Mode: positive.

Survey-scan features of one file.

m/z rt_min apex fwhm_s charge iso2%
566.777 4.18 2.9e4 2 - -
781.072 4.18 2.8e4 2 - -
570.344 4.18 2.8e4 2 - -
561.935 4.18 2.7e4 1 - -
565.780 4.18 2.6e4 1 - -
658.382 4.18 2.5e4 2 - -
564.471 4.18 2.0e4 1 - -
579.331 4.18 1.9e4 2 - -
575.648 4.19 6.1e4 2 - -
569.352 4.19 6.1e4 2 - -
659.588 4.19 6.0e4 2 2 -
668.740 4.19 5.7e4 2 1 -
653.400 4.19 5.4e4 3 3 -
568.932 4.19 5.3e4 2 1 -
575.081 4.19 5.3e4 2 - -
668.571 4.19 4.8e4 2 3 -
569.637 4.19 4.8e4 2 - -
569.782 4.19 4.5e4 2 - -
789.084 4.19 4.4e4 2 - -
788.884 4.19 4.2e4 2 - -
666.920 4.19 4.1e4 2 - -
575.500 4.19 4.0e4 2 - -
575.216 4.19 3.8e4 2 - -
562.635 4.19 3.7e4 3 - -
797.886 4.19 3.6e4 2 - -
570.056 4.19 3.6e4 2 - -
572.481 4.19 3.5e4 2 - -
568.496 4.19 3.4e4 2 - -
788.091 4.19 3.4e4 2 - -
566.211 4.19 3.3e4 2 - -
789.280 4.19 3.3e4 2 - -
571.933 4.19 3.1e4 2 - -
572.784 4.19 3.1e4 3 - -
796.896 4.19 3.0e4 2 - -
657.087 4.19 2.9e4 2 - -
788.684 4.19 2.9e4 2 - -
568.229 4.19 2.9e4 2 - -
570.204 4.19 2.8e4 2 - -
581.650 4.19 2.7e4 2 - -
797.098 4.19 2.7e4 2 - -
991.614 4.19 2.7e4 1 1 -
576.208 4.19 2.6e4 2 - -
573.480 4.19 2.5e4 2 - -
981.843 4.19 2.4e4 1 - -
664.905 4.19 2.4e4 2 - -
570.625 4.19 2.4e4 2 - -
981.591 4.19 2.3e4 2 - -
656.584 4.19 2.2e4 2 - -
578.086 4.19 2.1e4 2 - -
574.939 4.19 5.9e4 3 - -
581.929 4.19 5.2e4 2 - -
581.358 4.19 4.7e4 3 - -
674.258 4.19 4.7e4 2 3 -
576.483 4.19 4.3e4 2 - -
578.785 4.19 4.2e4 2 - -
581.506 4.19 4.1e4 2 - -
797.690 4.19 3.7e4 2 - -
676.243 4.19 3.6e4 2 2 -
674.917 4.19 3.5e4 2 3 -
576.631 4.19 3.5e4 2 - -
576.345 4.19 3.5e4 2 - -
796.698 4.19 3.2e4 2 - -
586.797 4.19 3.1e4 2 - -
671.749 4.19 3.1e4 1 - -
574.236 4.19 3.1e4 2 - -
578.937 4.19 2.9e4 2 - -
797.492 4.19 2.7e4 2 - -
678.918 4.19 2.5e4 2 - -
805.903 4.19 2.5e4 2 - -
580.797 4.19 2.4e4 2 - -
591.643 4.19 2.4e4 2 - -
590.797 4.19 2.3e4 2 - -
669.090 4.19 2.3e4 1 - -
991.360 4.19 2.2e4 2 - -
584.942 4.19 2.1e4 2 - -
665.737 4.19 2.1e4 2 - -
587.650 4.20 5.4e4 2 - -
682.422 4.20 5.0e4 2 3 -
581.219 4.20 4.6e4 2 - -
588.363 4.20 4.5e4 2 - -
581.791 4.20 4.4e4 2 - -
582.639 4.20 4.3e4 2 1 -
681.599 4.20 3.9e4 2 2 -
581.086 4.20 3.8e4 2 - -
582.781 4.20 3.5e4 2 - -
681.764 4.20 3.5e4 2 3 -
675.423 4.20 3.5e4 2 - -
586.945 4.20 3.5e4 2 - -
682.254 4.20 3.4e4 2 3 -
582.217 4.20 3.3e4 2 - -
580.654 4.20 3.3e4 1 - -
588.791 4.20 3.3e4 2 - -
805.502 4.20 3.2e4 2 - -
587.945 4.20 3.2e4 2 - -
675.744 4.20 3.1e4 2 3 -
806.691 4.20 2.9e4 2 - -
806.493 4.20 2.7e4 2 - -
580.510 4.20 2.7e4 2 - -
585.216 4.20 2.7e4 2 - -
824.103 4.20 2.6e4 2 - -
585.636 4.20 2.4e4 2 - -
683.100 4.20 2.3e4 2 - -
672.237 4.20 2.3e4 2 - -
814.707 4.20 2.1e4 2 - -
674.096 4.20 2.1e4 2 3 -
806.293 4.20 2.1e4 2 - -
583.484 4.20 1.9e4 1 - -
815.692 4.20 1.8e4 2 - -
587.511 4.20 5.5e4 2 - -
593.797 4.20 5.3e4 2 1 -
593.948 4.20 5.1e4 2 1 -
594.647 4.20 4.8e4 2 - -
689.759 4.20 4.5e4 2 3 -
588.223 4.20 4.3e4 3 - -
594.510 4.20 4.1e4 3 - -
600.803 4.20 4.0e4 2 - -
600.950 4.20 4.0e4 2 - -
690.754 4.20 3.8e4 2 - -
689.924 4.20 3.7e4 2 1 -
697.097 4.20 3.4e4 2 3 -
588.077 4.20 3.3e4 2 - -
683.415 4.20 3.3e4 2 - -
593.660 4.20 3.2e4 2 - -
587.367 4.20 3.2e4 2 - -
689.107 4.20 3.1e4 2 2 -
815.293 4.20 2.9e4 2 - -
600.373 4.20 2.7e4 2 - -
814.508 4.20 2.4e4 3 - -
595.217 4.20 2.4e4 1 - -
587.095 4.20 2.4e4 2 - -
593.248 4.20 2.4e4 1 - -
588.637 4.20 2.2e4 2 - -
679.583 4.20 2.0e4 2 - -
690.259 4.20 1.9e4 2 - -
688.931 4.20 1.9e4 2 3 -
589.634 4.20 1.8e4 1 - -
590.946 4.20 1.8e4 2 - -
824.502 4.20 1.7e4 2 - -
595.638 4.20 1.5e4 1 - -
597.493 4.20 1.5e4 1 - -
600.234 4.21 3.7e4 2 - -
697.265 4.21 3.5e4 2 2 -
599.950 4.21 3.4e4 2 - -
606.375 4.21 3.4e4 2 - -
593.099 4.21 2.8e4 3 - -
607.229 4.21 2.7e4 2 - -
597.799 4.21 2.7e4 2 - -
696.610 4.21 2.6e4 1 - -
696.436 4.21 2.5e4 2 2 -
597.645 4.21 2.5e4 2 - -
607.804 4.21 2.4e4 2 - -
595.077 4.21 2.4e4 2 - -
705.267 4.21 2.4e4 2 - -
607.370 4.21 2.4e4 2 - -
697.925 4.21 2.3e4 2 3 -
606.957 4.21 2.3e4 2 - -
704.431 4.21 2.2e4 2 3 -
832.913 4.21 2.2e4 1 - -
601.496 4.21 2.2e4 2 - -
599.664 4.21 2.1e4 1 - -
596.951 4.21 2.1e4 2 - -
609.652 4.21 2.0e4 2 - -
705.431 4.21 2.0e4 2 - -
823.107 4.21 2.0e4 1 - -
592.949 4.21 1.9e4 2 - -
599.803 4.21 1.9e4 2 - -
703.774 4.21 1.8e4 1 - -
833.105 4.21 1.8e4 2 - -
823.314 4.21 1.8e4 2 - -
610.501 4.21 1.8e4 1 - -
841.713 4.21 1.7e4 2 - -
598.491 4.21 1.7e4 2 - -
610.353 4.21 1.6e4 2 - -
705.605 4.21 1.3e4 2 - -
612.668 4.21 3.8e4 2 - -
606.666 4.21 3.5e4 2 - -
607.089 4.21 3.3e4 2 - -
612.809 4.21 3.2e4 2 1 -
612.961 4.21 2.7e4 2 - -
605.957 4.21 2.5e4 2 - -
612.110 4.21 2.3e4 2 - -
606.805 4.21 2.2e4 2 - -
704.267 4.21 2.2e4 2 2 -
607.653 4.21 2.1e4 2 - -
703.616 4.21 2.0e4 2 - -
616.665 4.21 2.0e4 2 - -
605.668 4.21 1.9e4 2 - -
612.524 4.21 1.9e4 2 - -
606.235 4.21 1.8e4 2 - -
841.919 4.21 1.6e4 2 - -
604.651 4.21 1.6e4 2 - -
613.108 4.21 1.6e4 2 - -
840.922 4.21 1.3e4 2 - -
711.605 4.21 1.3e4 2 3 -
610.956 4.21 1.1e4 2 - -
613.518 4.22 3.0e4 2 - -
619.809 4.22 2.9e4 2 - -
613.376 4.22 2.7e4 2 - -
618.962 4.22 2.6e4 2 - -
711.771 4.22 2.6e4 2 2 -
